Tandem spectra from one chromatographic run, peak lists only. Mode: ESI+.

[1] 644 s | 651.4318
337.108 / 5815 | 338.111 / 1478 | 628.769 / 8071 | 629.103 / 10000 | 629.438 / 5557 | 629.773 / 2473 | 630.105 / 901

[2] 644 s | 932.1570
186.124 / 59 | 621.417 / 61 | 679.465 / 58 | 737.511 / 61 | 795.550 / 57 | 930.654 / 123 | 932.160 / 10000

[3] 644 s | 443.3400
158.966 / 145 | 179.069 / 448 | 259.037 / 362 | 287.107 / 128 | 315.101 / 316 | 333.112 / 208 | 389.174 / 559 | 440.432 / 159 | 440.521 / 274 | 441.328 / 450 | 441.429 / 130 | 443.340 / 10000

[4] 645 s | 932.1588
117.090 / 53 | 175.134 / 67 | 447.297 / 60 | 505.342 / 78 | 563.385 / 63 | 621.425 / 140 | 679.473 / 73 | 737.510 / 91 | 930.647 / 107 | 932.158 / 10000

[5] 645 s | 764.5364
226.954 / 255 | 438.293 / 100 | 467.311 / 167 | 496.332 / 130 | 505.346 / 82 | 525.359 / 167 | 554.381 / 101 | 583.404 / 75 | 628.767 / 67 | 629.106 / 99 | 699.503 / 89 | 744.857 / 139 | 745.187 / 227 | 745.526 / 159 | 745.857 / 96 | 761.535 / 74 | 762.519 / 66 | 764.536 / 10000

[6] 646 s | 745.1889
158.968 / 280 | 226.955 / 544 | 265.964 / 427 | 419.254 / 235 | 438.297 / 179 | 525.351 / 214 | 612.460 / 189 | 628.768 / 463 | 629.104 / 288 | 629.441 / 341 | 629.776 / 245 | 699.494 / 299 | 741.521 / 598 | 742.515 / 334 | 743.005 / 176 | 743.509 / 388 | 743.547 / 745 | 745.189 / 10000

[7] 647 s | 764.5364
226.953 / 244 | 409.271 / 172 | 409.774 / 64 | 438.293 / 101 | 438.796 / 77 | 467.317 / 129 | 467.818 / 77 | 496.339 / 143 | 525.363 / 103 | 554.378 / 95 | 679.465 / 74 | 737.505 / 63 | 744.853 / 96 | 745.191 / 206 | 745.527 / 73 | 761.573 / 66 | 762.545 / 99 | 764.538 / 10000

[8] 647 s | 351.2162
80.949 / 555 | 90.978 / 671 | 333.205 / 760 | 349.202 / 2742 | 351.217 / 10000

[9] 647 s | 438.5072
436.279 / 459 | 436.399 / 10000 | 438.507 / 8706

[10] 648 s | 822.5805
216.926 / 111 | 226.953 / 231 | 273.187 / 89 | 409.271 / 131 | 438.296 / 91 | 438.798 / 107 | 447.296 / 97 | 467.314 / 132 | 467.813 / 89 | 525.359 / 124 | 554.373 / 92 | 612.428 / 86 | 612.926 / 96 | 764.203 / 223 | 764.535 / 284 | 764.870 / 137 | 820.555 / 111 | 822.580 / 10000

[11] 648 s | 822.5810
226.952 / 127 | 438.295 / 192 | 447.297 / 101 | 467.314 / 223 | 467.819 / 106 | 496.336 / 286 | 496.835 / 90 | 505.350 / 109 | 525.857 / 86 | 554.391 / 123 | 612.919 / 112 | 764.207 / 248 | 764.542 / 308 | 764.881 / 125 | 765.209 / 92 | 819.588 / 122 | 820.561 / 100 | 822.580 / 10000

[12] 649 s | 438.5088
436.282 / 403 | 436.399 / 10000 | 438.508 / 8398

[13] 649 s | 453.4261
450.414 / 3062 | 451.274 / 461 | 451.417 / 1188 | 453.425 / 10000

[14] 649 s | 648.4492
337.108 / 10000 | 338.111 / 1309 | 628.768 / 6777 | 629.103 / 5562 | 629.438 / 3013 | 629.769 / 1230 | 630.107 / 443 | 648.449 / 9170

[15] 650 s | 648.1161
226.954 / 379 | 337.108 / 9263 | 338.112 / 1162 | 628.768 / 4248 | 629.102 / 4075 | 629.437 / 2103 | 629.770 / 798 | 648.114 / 10000

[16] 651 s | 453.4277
90.977 / 473 | 450.416 / 3542 | 451.219 / 561 | 451.270 / 814 | 451.415 / 2266 | 453.425 / 10000

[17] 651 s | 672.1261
129.987 / 864 | 226.954 / 2056 | 265.964 / 1604 | 333.174 / 898 | 385.238 / 2219 | 628.775 / 2591 | 629.102 / 2608 | 629.436 / 1767 | 629.769 / 954 | 647.442 / 1237 | 648.116 / 7012 | 648.451 / 8745 | 648.789 / 3082 | 649.116 / 1445 | 669.440 / 915 | 669.564 / 869 | 670.516 / 1016 | 672.121 / 10000

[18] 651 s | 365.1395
90.977 / 2654 | 105.035 / 207 | 158.966 / 1219 | 161.020 / 157 | 226.955 / 500 | 243.102 / 614 | 363.214 / 230 | 365.140 / 10000

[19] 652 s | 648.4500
337.108 / 3098 | 338.112 / 355 | 628.768 / 1531 | 629.102 / 1192 | 629.437 / 675 | 629.775 / 230 | 648.450 / 10000

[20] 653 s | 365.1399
90.977 / 4490 | 158.966 / 2168 | 161.021 / 428 | 226.953 / 964 | 243.099 / 771 | 244.105 / 237 | 365.139 / 10000

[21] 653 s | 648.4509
226.953 / 64 | 337.107 / 1368 | 338.111 / 198 | 438.298 / 66 | 447.296 / 83 | 467.311 / 65 | 621.424 / 62 | 628.769 / 632 | 629.105 / 546 | 629.438 / 269 | 629.771 / 119 | 648.451 / 10000

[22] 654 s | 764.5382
158.965 / 54 | 216.926 / 88 | 226.953 / 155 | 380.248 / 82 | 409.273 / 99 | 438.292 / 132 | 438.794 / 69 | 447.298 / 54 | 467.317 / 109 | 467.815 / 74 | 496.341 / 78 | 505.344 / 55 | 525.360 / 63 | 554.380 / 82 | 583.403 / 71 | 621.423 / 55 | 737.511 / 56 | 764.537 / 10000

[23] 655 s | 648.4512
337.108 / 808 | 338.113 / 102 | 438.294 / 75 | 447.298 / 55 | 467.314 / 58 | 505.342 / 69 | 563.382 / 53 | 628.768 / 189 | 629.104 / 155 | 629.437 / 86 | 648.451 / 10000

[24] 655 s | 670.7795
648.115 / 8232 | 648.451 / 10000 | 648.784 / 5996 | 649.122 / 2788 | 649.454 / 1133

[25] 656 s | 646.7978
317.178 / 1476 | 337.108 / 10000 | 371.245 / 762 | 380.251 / 819 | 389.254 / 1123 | 409.272 / 1145 | 409.770 / 735 | 438.293 / 1641 | 438.799 / 981 | 447.299 / 1309 | 467.315 / 1218 | 496.335 / 861 | 505.339 / 1626 | 525.358 / 922 | 563.390 / 1064 | 621.423 / 1403 | 628.770 / 2174 | 629.104 / 1447

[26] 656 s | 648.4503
337.108 / 407 | 338.111 / 71 | 389.254 / 54 | 447.297 / 65 | 621.423 / 52 | 628.767 / 62 | 629.102 / 52 | 648.450 / 10000

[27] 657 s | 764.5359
226.954 / 120 | 380.254 / 57 | 409.266 / 70 | 438.293 / 101 | 447.300 / 64 | 467.316 / 97 | 467.814 / 73 | 496.332 / 61 | 496.837 / 54 | 525.859 / 57 | 554.380 / 59 | 583.399 / 59 | 621.428 / 53 | 648.447 / 55 | 719.524 / 300 | 720.533 / 156 | 764.537 / 10000

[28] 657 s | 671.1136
648.116 / 8696 | 648.451 / 10000 | 648.784 / 6152 | 649.120 / 2883 | 649.456 / 1141

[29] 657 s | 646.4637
317.174 / 1656 | 337.107 / 10000 | 380.250 / 2158 | 389.256 / 3962 | 409.273 / 3416 | 438.293 / 3567 | 438.799 / 1450 | 447.298 / 3357 | 467.314 / 2605 | 467.818 / 2438 | 496.337 / 2322 | 496.847 / 1528 | 505.341 / 2734 | 525.356 / 2095 | 563.382 / 2939 | 621.428 / 2524 | 622.422 / 1506 | 643.502 / 1622

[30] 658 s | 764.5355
226.954 / 135 | 380.250 / 61 | 409.274 / 79 | 409.781 / 54 | 438.297 / 127 | 447.296 / 52 | 467.319 / 146 | 467.823 / 72 | 496.339 / 77 | 496.838 / 71 | 612.419 / 56 | 648.448 / 65 | 719.529 / 407 | 720.531 / 201 | 737.510 / 64 | 764.537 / 10000

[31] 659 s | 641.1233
351.227 / 2136 | 371.245 / 1986 | 380.251 / 3848 | 389.255 / 3967 | 409.271 / 3962 | 409.770 / 1975 | 438.291 / 4292 | 438.793 / 1823 | 447.297 / 3567 | 467.315 / 2969 | 467.818 / 2207 | 496.338 / 2720 | 505.338 / 1837 | 638.102 / 9028 | 638.438 / 10000 | 638.767 / 5454 | 638.955 / 1953 | 639.106 / 2520

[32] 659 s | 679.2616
337.108 / 4768 | 338.111 / 941 | 365.139 / 10000 | 366.143 / 2050 | 648.112 / 1492 | 648.452 / 1212 | 648.783 / 892 | 649.120 / 569 | 677.461 / 454

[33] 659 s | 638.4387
117.092 / 3325 | 158.965 / 4492 | 226.953 / 6709 | 351.229 / 2620 | 380.250 / 4436 | 380.754 / 2272 | 389.254 / 4370 | 409.272 / 5020 | 409.774 / 3760 | 438.292 / 5166 | 438.801 / 2319 | 447.297 / 3865 | 467.316 / 5610 | 467.814 / 2671 | 496.332 / 4016 | 505.338 / 3254 | 525.358 / 2986 | 638.436 / 10000

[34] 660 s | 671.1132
648.115 / 9009 | 648.451 / 10000 | 648.785 / 7144 | 649.118 / 2883 | 649.453 / 1344 | 649.788 / 428

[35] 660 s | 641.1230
117.092 / 3286 | 331.211 / 3003 | 351.228 / 3826 | 380.251 / 5254 | 389.255 / 6382 | 409.273 / 7715 | 438.295 / 10000 | 438.794 / 3379 | 447.298 / 7271 | 467.314 / 6904 | 467.816 / 3386 | 496.334 / 6353 | 496.840 / 2986 | 505.340 / 3462 | 638.098 / 7998 | 638.438 / 9272 | 638.771 / 6323 | 638.958 / 3579

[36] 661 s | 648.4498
337.108 / 204 | 648.450 / 10000

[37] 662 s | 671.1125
648.116 / 9736 | 648.450 / 10000 | 648.785 / 6748 | 649.119 / 3225 | 649.450 / 1202 | 667.799 / 516 | 668.135 / 425

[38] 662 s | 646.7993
175.135 / 1355 | 331.209 / 1592 | 337.109 / 10000 | 380.252 / 2047 | 389.255 / 3599 | 409.272 / 2756 | 438.292 / 2407 | 438.794 / 1453 | 447.294 / 3396 | 467.310 / 3748 | 496.335 / 2627 | 505.342 / 3132 | 525.355 / 1970 | 563.381 / 3030 | 621.424 / 3022

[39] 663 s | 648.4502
337.107 / 181 | 648.450 / 10000

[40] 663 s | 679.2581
226.953 / 507 | 337.107 / 5015 | 338.111 / 1008 | 365.139 / 10000 | 366.142 / 2407 | 648.120 / 1375 | 648.448 / 1573 | 648.783 / 901 | 677.472 / 463

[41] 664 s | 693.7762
216.924 / 1132 | 218.924 / 435 | 226.954 / 2969 | 352.900 / 440 | 648.115 / 9287 | 648.372 / 459 | 648.450 / 10000 | 648.784 / 6909 | 649.121 / 3098 | 649.457 / 1224 | 667.456 / 972 | 667.797 / 1166 | 668.135 / 828 | 690.541 / 417 | 691.469 / 6685 | 691.568 / 566 | 691.805 / 7583 | 692.141 / 5508

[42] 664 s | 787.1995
226.953 / 1161 | 648.447 / 423 | 764.202 / 9692 | 764.535 / 10000 | 764.870 / 7471 | 765.201 / 3831 | 765.538 / 1500 | 765.873 / 876 | 783.548 / 1610 | 783.885 / 1790 | 784.218 / 912 | 784.552 / 867 | 785.558 / 1595

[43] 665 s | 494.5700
90.976 / 296 | 112.088 / 97 | 158.965 / 826 | 226.952 / 512 | 242.287 / 93 | 270.314 / 91 | 476.431 / 134 | 491.447 / 92 | 492.364 / 86 | 492.460 / 1758 | 492.558 / 103 | 494.571 / 10000

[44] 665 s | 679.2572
226.953 / 427 | 337.108 / 4722 | 338.111 / 1004 | 365.139 / 10000 | 366.142 / 2460 | 648.112 / 906 | 648.453 / 1282 | 648.784 / 522

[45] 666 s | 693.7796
158.965 / 1147 | 216.925 / 1650 | 226.954 / 3650 | 362.929 / 561 | 648.116 / 9521 | 648.447 / 9526 | 648.787 / 4819 | 649.120 / 3425 | 649.456 / 1410 | 667.464 / 2715 | 667.796 / 3672 | 668.133 / 2983 | 668.459 / 1351 | 690.535 / 536 | 691.472 / 9502 | 691.566 / 1086 | 691.805 / 10000 | 692.139 / 7769

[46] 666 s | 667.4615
226.952 / 509 | 648.115 / 8056 | 648.450 / 7731 | 648.785 / 4146 | 649.120 / 1654 | 649.452 / 348 | 664.473 / 494 | 667.463 / 10000

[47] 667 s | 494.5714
90.977 / 653 | 99.119 / 70 | 158.965 / 977 | 226.955 / 767 | 242.284 / 113 | 270.320 / 177 | 491.441 / 116 | 492.368 / 77 | 492.398 / 114 | 492.460 / 1736 | 492.548 / 73 | 494.572 / 10000

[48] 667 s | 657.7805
216.923 / 495 | 226.954 / 812 | 317.132 / 554 | 317.175 / 6121 | 318.179 / 1062 | 409.275 / 409 | 438.298 / 812 | 447.295 / 513 | 505.339 / 440 | 525.352 / 522 | 642.112 / 826 | 642.446 / 672 | 642.786 / 540 | 654.461 / 400 | 654.547 / 1630 | 655.478 / 599 | 655.548 / 1094 | 657.782 / 10000

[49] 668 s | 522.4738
337.108 / 402 | 502.448 / 337 | 504.460 / 8018 | 505.463 / 3821 | 506.480 / 333 | 519.286 / 352 | 519.334 / 594 | 519.833 / 632 | 520.288 / 387 | 520.460 / 912 | 522.472 / 10000

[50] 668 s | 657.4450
117.092 / 583 | 157.126 / 366 | 216.926 / 363 | 226.953 / 628 | 317.175 / 5584 | 318.181 / 1260 | 409.268 / 894 | 447.299 / 830 | 467.315 / 665 | 496.339 / 729 | 525.355 / 400 | 642.126 / 374 | 642.432 / 744 | 654.112 / 374 | 654.443 / 453 | 654.545 / 1573 | 655.541 / 1013 | 657.448 / 10000

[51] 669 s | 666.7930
158.965 / 465 | 226.954 / 963 | 380.248 / 438 | 467.315 / 458 | 648.115 / 10000 | 648.450 / 9854 | 648.781 / 4446 | 649.118 / 1475 | 649.450 / 535 | 663.471 / 2395 | 664.477 / 1377 | 666.790 / 4443

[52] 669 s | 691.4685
226.952 / 978 | 648.115 / 1740 | 648.453 / 2524 | 648.784 / 999 | 649.118 / 550 | 666.797 / 662 | 667.124 / 818 | 667.462 / 10000 | 667.797 / 9707 | 668.133 / 5298 | 668.466 / 2089 | 668.800 / 779 | 691.469 / 2908

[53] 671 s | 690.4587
216.923 / 427 | 226.955 / 695 | 648.119 / 701 | 648.444 / 494 | 666.793 / 539 | 667.125 / 525 | 667.461 / 7935 | 667.797 / 10000 | 668.132 / 6685 | 668.464 / 2822 | 668.799 / 1036

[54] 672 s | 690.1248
667.462 / 8203 | 667.797 / 10000 | 668.131 / 6523 | 668.466 / 3040 | 668.798 / 1091

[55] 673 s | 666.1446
175.135 / 1324 | 226.952 / 2362 | 313.201 / 1438 | 351.230 / 1536 | 380.248 / 1461 | 389.254 / 1814 | 438.294 / 2585 | 438.795 / 1472 | 447.298 / 2742 | 496.337 / 2366 | 505.335 / 2839 | 563.374 / 1394 | 621.426 / 2236 | 648.114 / 5142 | 648.448 / 3599 | 648.785 / 1649 | 663.468 / 10000 | 664.474 / 3850

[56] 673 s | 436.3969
129.986 / 374 | 433.260 / 339 | 434.262 / 398 | 436.396 / 10000

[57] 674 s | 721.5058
226.952 / 522 | 419.257 / 850 | 667.466 / 1783 | 667.798 / 1611 | 668.128 / 1780 | 668.461 / 546 | 675.500 / 10000 | 676.503 / 4146 | 677.506 / 975

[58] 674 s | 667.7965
666.788 / 152 | 667.124 / 166 | 667.462 / 9224 | 667.603 / 57 | 667.796 / 10000 | 667.942 / 61 | 668.131 / 6772

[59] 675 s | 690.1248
667.462 / 8135 | 667.797 / 10000 | 668.132 / 6704 | 668.466 / 3313 | 668.798 / 1036

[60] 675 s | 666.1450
117.092 / 2000 | 226.953 / 2386 | 380.250 / 2676 | 389.255 / 4226 | 409.272 / 3921 | 409.774 / 2301 | 438.291 / 3613 | 447.297 / 4150 | 467.314 / 2803 | 496.334 / 3169 | 505.342 / 2771 | 563.376 / 2808 | 621.419 / 3274 | 648.114 / 2742 | 648.450 / 2742 | 651.703 / 1920 | 663.469 / 10000 | 664.474 / 4932

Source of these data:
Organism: Homo sapiens
MS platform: impact
Method: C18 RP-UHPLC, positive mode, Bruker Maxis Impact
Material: Stool
Study: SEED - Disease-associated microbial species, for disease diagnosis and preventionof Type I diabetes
